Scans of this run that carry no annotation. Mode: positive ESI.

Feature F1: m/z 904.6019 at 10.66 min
- 604.5360:1000
- 603.5294:716
- 605.5403:670
- 602.5218:484
- 606.5527:441
- 607.5548:308
- 887.7978:219
- 601.5185:214
- 630.5543:70
- 631.5582:66
- 886.7947:49
- 577.5130:45
- 578.5233:42
- 576.5063:39
- 265.2520:38
- 901.9326:34
- 579.5262:32
- 869.7873:31
- 266.2560:25
- 339.2892:24
- 629.5475:24
- 340.2933:22
- 263.2375:21

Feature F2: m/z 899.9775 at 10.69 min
- 602.5231:1000
- 600.5063:728
- 601.5179:565
- 882.7599:552
- 599.5012:342
- 604.5376:108
- 603.5327:88
- 578.5229:75
- 577.5173:48
- 184.0713:48
- 626.5274:42
- 617.5491:38
- 864.7511:36

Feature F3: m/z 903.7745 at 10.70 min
- 604.5354:1000
- 603.5320:825
- 602.5208:719
- 606.5509:638
- 601.5170:556
- 605.5492:497
- 886.7930:442
- 630.5536:160
- 578.5222:77
- 629.5495:72
- 576.5071:70
- 868.7847:70
- 900.9364:69
- 263.2367:57
- 265.2522:50
- 577.5187:45
- 339.2897:45
- 575.5037:41
- 341.3053:31
- 340.2929:27
- 264.2401:25
- 266.2557:24
- 580.5355:24
- 608.5654:24

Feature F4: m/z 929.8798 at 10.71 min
- 630.5527:1000
- 912.8094:782
- 632.5688:702
- 629.5499:676
- 602.5223:645
- 604.5372:595
- 628.5381:525
- 631.5670:420
- 601.5190:417
- 603.5345:378
- 606.5532:348
- 627.5352:291
- 605.5502:201
- 894.8006:138
- 600.5066:111
- 656.5687:84
- 926.8630:76
- 599.5020:63
- 578.5208:52
- 634.5847:50
- 339.2891:38
- 289.2524:38
- 655.5661:34
- 263.2372:33
- 577.5193:31
- 265.2523:29
- 633.5812:24
- 340.2931:21

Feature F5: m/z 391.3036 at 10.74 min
- 149.0230:1000
- 167.0334:132
- 279.1594:86
- 71.0866:34
- 113.1327:23
- 261.1487:20

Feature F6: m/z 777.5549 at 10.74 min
- 777.5553:1000
- 386.2763:198
- 392.2876:161
- 385.2697:150
- 393.2954:121
- 759.5447:120
- 636.5381:40
- 662.5995:34
- 184.0756:30
- 602.5289:21
- 385.3007:21
- 775.1353:19
- 295.3183:16
- 449.3421:15
- 371.0994:10
- 294.3226:9
- 134.1017:8
- 388.2921:7

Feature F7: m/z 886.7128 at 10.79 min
- 589.5549:1000
- 587.5355:861
- 869.7921:290
- 886.7001:281
- 601.5178:268
- 184.0725:129
- 603.5444:57
- 883.9377:53
- 599.5020:46

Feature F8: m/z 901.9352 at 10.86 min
- 602.5214:1000
- 601.5183:517
- 604.5358:517
- 603.5312:317
- 884.7760:215
- 184.0729:74
- 600.5060:51

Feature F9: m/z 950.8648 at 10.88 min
- 102.1282:1000
- 651.5370:189
- 933.7891:180
- 603.5368:158
- 88.1128:148
- 605.5381:90
- 601.5161:83
- 605.5615:61
- 653.5434:50
- 579.5377:46
- 577.5408:37
- 89.1172:34
- 184.0716:31
- 649.5301:29
- 625.5190:29
- 577.5153:28
- 947.8643:28
- 677.5401:27
- 644.5236:25

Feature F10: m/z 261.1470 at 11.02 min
- 160.0317:1000
- 98.9775:592
- 201.0646:224
- 99.9758:158

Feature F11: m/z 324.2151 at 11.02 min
- 324.2138:1000
- 149.0232:758
- 279.1566:421
- 205.0848:282
- 279.1718:141
- 84.0826:30
- 113.0615:23

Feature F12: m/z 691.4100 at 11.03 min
- 413.2665:1000
- 301.1396:364
- 691.4168:315
- 576.5067:72

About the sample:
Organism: Mus musculus
Sample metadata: treatment: high-fat diet; material: sciatic nerve; time: 16 weeks of age; strain: C57BL/6
Dataset: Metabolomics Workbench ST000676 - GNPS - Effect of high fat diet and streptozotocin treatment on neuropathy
